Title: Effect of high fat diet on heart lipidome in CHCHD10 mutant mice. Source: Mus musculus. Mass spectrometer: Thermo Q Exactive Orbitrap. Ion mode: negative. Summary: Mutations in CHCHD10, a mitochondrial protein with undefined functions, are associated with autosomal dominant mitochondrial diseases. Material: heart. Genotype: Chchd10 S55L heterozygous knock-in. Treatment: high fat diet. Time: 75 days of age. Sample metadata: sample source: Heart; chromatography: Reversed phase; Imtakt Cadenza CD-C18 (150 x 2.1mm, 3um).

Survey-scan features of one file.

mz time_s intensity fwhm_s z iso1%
461.2941 1365 5.5e4 8 - -
1039.7948 1366 2.4e5 10 1 98
652.6248 1366 1.7e5 8 - -
653.6282 1366 1.2e5 5 - -
683.5940 1366 5.4e4 12 - -
1013.7782 1367 2.4e5 8 1 71
236.1055 1367 1.3e5 127 - -
380.2722 1368 9.5e4 284 - -
1448.5183 1368 8.8e4 11 - -
1451.1723 1370 5.9e5 10 1 50
694.9949 1370 5.2e5 315 1 36
1449.7350 1370 3.3e5 9 - -
362.4981 1370 3.2e5 10 2 37
362.7491 1370 3.0e5 9 - -
221.1546 1370 1.1e5 99 - -
1451.7427 1370 1.1e5 9 - -
1450.2746 1370 1.1e5 11 - -
581.5260 1370 1.1e5 19 - -
1452.2326 1370 8.8e4 23 - -
1451.3896 1370 8.7e4 7 1 96
362.6231 1370 8.5e4 8 - -
1533.9337 1370 7.3e4 13 1 74
726.4935 1370 5.8e4 7 - -
341.0033 1370 5.1e4 8 - -
855.5941 1370 5.0e4 8 - -
1451.1311 1371 3.9e5 14 - -
737.4936 1371 3.7e5 8 2 85
1455.9752 1371 3.4e5 9 1 84
1481.9789 1371 1.7e5 11 1 99
1420.9396 1371 7.9e4 10 - -
821.5643 1371 7.5e4 12 1 59
1016.8044 1371 6.6e4 9 - -
369.2526 1371 6.2e4 11 - -
1166.9923 1371 5.5e4 70 - -
833.4729 1372 3.4e5 14 1 45
689.0051 1372 1.6e5 64 - -
1449.5217 1372 9.6e4 11 - -
1488.9294 1372 9.5e4 15 - -
459.3265 1372 8.4e4 20 - -
776.5600 1372 5.8e4 12 - -
707.0493 1372 5.7e4 14 - -
804.5753 1372 5.6e4 7 - -
632.9365 1373 8.1e4 9 - -
369.0013 1373 6.9e4 12 - -
451.2912 1373 5.3e4 12 - -
1527.0100 1374 4.8e5 21 1 62
697.6544 1374 4.3e5 7 1 23
1476.1873 1374 2.0e5 11 1 74
801.8068 1374 1.8e5 13 1 81
1476.1452 1374 1.7e5 9 - -
294.1789 1374 1.0e5 63 - -
1448.1111 1374 9.0e4 5 - -
917.8904 1374 7.6e4 8 1 40
901.8946 1374 6.1e4 11 - -
1562.9490 1374 5.1e4 11 - -
708.6510 1375 5.1e5 8 1 48
1437.9781 1375 3.1e5 13 1 103
453.2872 1375 1.4e5 42 - -
740.6769 1375 1.0e5 7 - -
1549.9015 1375 8.3e4 20 1 49
1412.9661 1375 7.2e4 11 - -
297.2435 1375 5.2e4 88 - -
1431.9731 1377 1.9e5 11 1 73
725.6415 1377 7.1e4 6 - -
474.2855 1377 6.7e4 39 - -
1535.9497 1377 5.6e4 20 - -
696.9917 1378 7.2e4 87 - -
1065.9949 1378 5.2e4 62 - -
1373.9501 1379 1.0e5 11 1 88
1491.0210 1379 6.1e4 7 - -
1407.9711 1380 4.4e5 9 1 84
873.8636 1380 8.3e4 7 1 59
1433.9865 1381 3.1e5 14 1 86
1224.8923 1381 9.2e4 9 1 83
1454.1940 1381 8.7e4 19 - -
379.2689 1382 3.7e5 326 - -
1457.9832 1382 3.7e5 16 1 83
725.9959 1382 2.1e5 9 - -
1198.8773 1382 2.1e5 8 1 76
690.0049 1382 2.0e5 144 - -
1452.1392 1382 2.0e5 22 1 88
1266.9857 1382 1.2e5 371 - -
1478.8166 1382 9.5e4 9 - -
363.2532 1382 9.3e4 11 - -
1452.7547 1382 7.9e4 9 - -
726.4982 1382 7.7e4 9 - -
1490.0122 1382 7.6e4 14 - -
1453.2422 1382 6.9e4 11 - -
1479.1682 1382 6.5e4 11 - -
1551.9103 1382 6.0e4 13 - -
738.5019 1384 1.3e5 9 2 91
1479.2052 1384 7.7e4 11 - -
1483.9987 1386 5.4e5 9 1 87
794.6220 1386 3.3e5 13 1 60
722.6669 1386 1.8e5 8 1 53
1041.8103 1386 6.5e4 9 1 59
793.6147 1386 6.1e4 6 - -
1510.0105 1386 5.1e4 14 1 82
505.3328 1386 4.9e4 32 - -
1467.0191 1387 5.3e5 9 1 51
1439.9986 1387 2.3e5 15 1 75
1530.0339 1387 9.1e4 25 1 54
1413.9833 1387 8.1e4 14 1 86
1242.9067 1387 6.3e4 7 1 90
1459.9989 1388 3.3e5 18 1 84
1492.0318 1388 1.1e5 12 1 86
680.6550 1388 7.2e4 7 1 58
847.6612 1388 5.0e4 8 1 76
1409.9830 1389 2.7e5 20 1 78
843.8541 1389 1.2e5 12 1 67
1536.9675 1389 6.5e4 55 1 74
1100.8270 1391 9.8e4 11 1 77
1375.9626 1392 9.8e4 12 1 83
1436.0028 1393 6.1e5 10 1 80
1453.8181 1393 4.8e4 10 - -
1507.0440 1395 4.4e5 13 1 46
1486.0115 1395 3.9e5 19 1 85
1462.0138 1395 1.9e5 21 1 76
1076.8268 1395 1.6e5 10 1 60
768.7089 1395 1.1e5 8 1 42
1512.0312 1395 9.2e4 11 1 89
724.6828 1395 8.0e4 8 1 56
915.9130 1395 6.0e4 11 1 44
1538.9879 1395 4.9e4 18 1 68
1226.9102 1397 2.3e5 8 1 72
1442.0135 1398 1.6e5 12 1 79
1415.9982 1398 7.7e4 11 1 74
497.1677 1398 4.9e4 107 - -
1052.8277 1399 1.5e5 12 1 59
1469.0303 1399 1.2e5 13 1 38
636.8794 1399 6.3e4 49 - -
1465.9706 1400 3.1e5 285 - -
634.8820 1400 1.8e5 60 - -
265.1480 1400 1.2e5 110 1 17
1534.9531 1400 5.7e4 43 - -
602.8921 1401 1.0e5 62 - -
881.4775 1401 8.6e4 7 1 34
1413.0015 1401 6.2e4 20 - -
846.7562 1401 5.9e4 11 1 47
1439.0218 1403 2.3e5 16 - -
1490.0424 1403 6.9e4 19 - -
1377.9799 1403 5.6e4 11 1 81
1464.0314 1404 1.5e5 11 1 62
885.9016 1404 1.1e5 12 1 76
632.8866 1404 7.4e4 52 - -
782.7249 1404 5.3e4 10 - -
1483.0419 1405 4.2e5 25 - -
635.8826 1405 8.1e4 61 - -
1460.0346 1406 5.9e4 7 - -
601.8962 1406 5.4e4 52 - -
1509.0618 1409 9.2e4 19 - -
1418.0138 1409 8.0e4 12 1 94
1533.9427 1410 4.9e4 44 - -
1054.8433 1412 7.9e4 13 1 52
796.7413 1413 5.9e4 11 1 57
752.7151 1415 5.6e4 11 1 48
766.5403 1416 4.6e5 5 - -
790.5405 1416 3.0e5 65 - -
830.5931 1416 2.9e5 44 1 47
1433.0289 1416 2.7e5 23 1 41
832.6080 1416 2.2e5 5 1 46
862.6858 1416 1.6e5 11 1 62
340.2036 1416 1.3e5 263 - -
743.5439 1416 1.1e5 5 - -
776.5608 1416 7.7e4 5 - -
768.5484 1416 6.8e4 5 - -
887.5640 1416 5.8e4 6 - -
831.6596 1416 5.4e4 8 - -
886.5554 1416 5.1e4 24 - -
778.5756 1416 5.0e4 11 - -
874.7886 1417 9.8e4 10 1 73
848.7728 1417 7.5e4 12 1 62
1459.0473 1418 5.8e5 11 1 43
1484.0581 1418 2.0e5 23 1 86
927.9491 1418 6.8e4 12 1 76
909.5100 1418 5.2e4 8 1 59
339.2002 1419 6.1e5 282 - -
297.1533 1419 2.8e5 279 1 19
1461.0653 1429 1.3e5 14 1 40
1486.0776 1429 6.6e4 20 1 64
326.1881 1430 1.7e5 282 - -
969.9965 1431 5.4e4 11 1 69
1418.1081 1433 6.1e4 11 1 124
876.8045 1434 9.4e4 10 1 61
902.8199 1434 9.1e4 8 1 66
928.8358 1435 4.8e4 11 1 57
410.1623 1446 8.9e4 36 1 23
1486.1659 1448 1.3e5 12 1 118
904.8360 1449 8.3e4 10 1 61
930.8516 1449 8.1e4 11 1 67
742.5406 1451 2.6e5 8 - -
748.5271 1451 5.5e4 13 1 34
831.6595 1451 5.5e4 11 - -
793.5595 1451 5.2e4 8 1 77
764.5249 1451 4.9e4 19 - -
723.4797 1453 6.8e4 8 2 88
733.0502 1453 6.5e4 20 - -
778.5775 1453 4.9e4 8 - -
767.5439 1454 1.9e5 8 - -
774.5457 1454 1.5e5 8 - -
